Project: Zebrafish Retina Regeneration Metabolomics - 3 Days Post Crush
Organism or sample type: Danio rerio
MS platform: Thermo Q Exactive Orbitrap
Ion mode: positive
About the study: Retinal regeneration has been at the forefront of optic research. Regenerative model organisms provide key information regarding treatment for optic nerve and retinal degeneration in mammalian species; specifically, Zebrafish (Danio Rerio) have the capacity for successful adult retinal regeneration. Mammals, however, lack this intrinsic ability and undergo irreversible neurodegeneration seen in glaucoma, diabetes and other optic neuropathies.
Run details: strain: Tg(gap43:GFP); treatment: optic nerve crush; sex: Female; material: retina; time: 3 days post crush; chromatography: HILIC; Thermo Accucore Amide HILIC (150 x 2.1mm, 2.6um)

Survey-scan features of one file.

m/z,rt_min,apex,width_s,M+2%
181.147,7.83,3.0e5,7,-
273.037,7.83,2.1e5,13,-
149.953,7.83,1.9e5,9,-
181.107,7.84,1.6e5,10,-
257.124,7.86,1.0e6,15,-
387.719,7.86,5.5e5,9,-
181.165,7.86,2.3e5,15,-
181.203,7.86,2.0e5,16,-
122.097,7.88,3.3e6,227,-
333.035,7.88,1.8e5,9,-
181.160,7.88,1.5e5,10,-
181.074,7.90,1.8e5,13,-
291.907,7.90,1.6e5,16,-
335.073,7.91,5.9e5,4,-
193.930,7.91,3.2e5,17,-
320.991,7.93,2.5e5,7,-
429.124,7.93,2.0e5,6,-
289.053,7.93,1.9e5,6,-
169.095,7.95,1.4e6,6,-
299.009,7.95,3.0e5,7,-
191.077,7.95,2.2e5,6,-
175.123,7.95,2.1e5,5,-
247.037,7.95,1.9e5,8,-
272.171,7.95,1.8e5,15,-
121.966,7.95,1.7e5,58,-
253.129,7.95,1.6e5,12,-
333.167,7.95,1.6e5,7,-
396.985,7.95,1.6e5,8,-
148.116,7.97,2.4e6,10,-
664.116,7.97,1.3e6,8,5
84.081,7.97,8.6e5,13,-
129.102,7.97,7.6e5,10,-
538.153,7.97,4.3e5,4,-
191.139,7.97,4.2e5,12,-
235.165,7.97,3.8e5,9,-
491.253,7.97,2.4e5,8,-
197.128,7.97,2.1e5,6,-
686.098,7.97,1.7e5,6,-
197.134,7.97,1.4e5,12,-
140.067,7.98,8.9e5,10,-
159.969,7.98,6.6e5,17,-
225.016,7.98,5.3e5,13,-
243.026,7.98,4.1e5,29,-
258.090,7.98,2.7e5,24,-
273.119,7.98,2.3e5,10,-
332.561,7.98,2.2e5,6,-
162.125,7.98,2.0e5,10,-
234.181,7.98,1.5e5,13,-
115.087,8.00,2.2e6,8,-
279.127,8.00,9.8e5,10,-
123.055,8.00,3.8e5,30,-
70.066,8.00,3.3e5,22,-
207.005,8.00,2.6e5,13,-
113.964,8.00,2.5e5,15,-
147.110,8.00,2.1e5,9,-
212.103,8.00,2.0e5,23,-
415.143,8.00,1.8e5,4,-
140.569,8.00,1.4e5,9,-
393.161,8.00,1.4e5,4,-
141.959,8.02,2.9e6,16,-
608.088,8.02,1.5e6,5,-
182.985,8.02,1.3e6,16,-
285.119,8.02,1.2e6,7,-
730.237,8.02,1.1e6,5,-
138.055,8.02,1.0e6,5,-
147.076,8.02,9.4e5,6,-
130.050,8.02,7.2e5,8,-
332.095,8.02,6.2e5,15,-
227.114,8.02,5.8e5,7,-
630.070,8.02,5.5e5,5,-
168.065,8.02,4.3e5,5,-
754.194,8.02,4.1e5,6,-
202.064,8.02,4.0e5,6,-
405.009,8.02,2.9e5,5,-
260.070,8.02,2.4e5,7,-
139.963,8.02,2.0e5,15,-
308.091,8.02,2.0e5,7,-
103.956,8.02,1.8e5,50,-
652.052,8.02,1.6e5,5,-
456.218,8.02,1.4e5,10,-
144.065,8.04,3.6e5,7,-
233.149,8.04,2.2e5,20,-
263.160,8.05,2.2e5,7,-
186.981,8.05,1.6e5,25,-
276.166,8.07,1.0e6,7,-
184.986,8.07,4.3e5,25,-
247.140,8.07,2.0e5,6,-
221.149,8.09,1.8e6,7,-
142.026,8.11,1.4e6,22,-
82.053,8.11,7.9e5,5,-
186.016,8.11,7.2e5,9,-
290.171,8.11,2.9e5,6,-
244.165,8.11,2.7e5,5,-
93.045,8.11,2.2e5,5,-
156.066,8.11,1.9e5,4,-
260.197,8.12,1.7e6,6,-
218.150,8.12,9.8e5,6,-
265.056,8.12,8.5e5,20,-
251.040,8.12,6.3e5,12,-
373.068,8.12,3.7e5,5,-
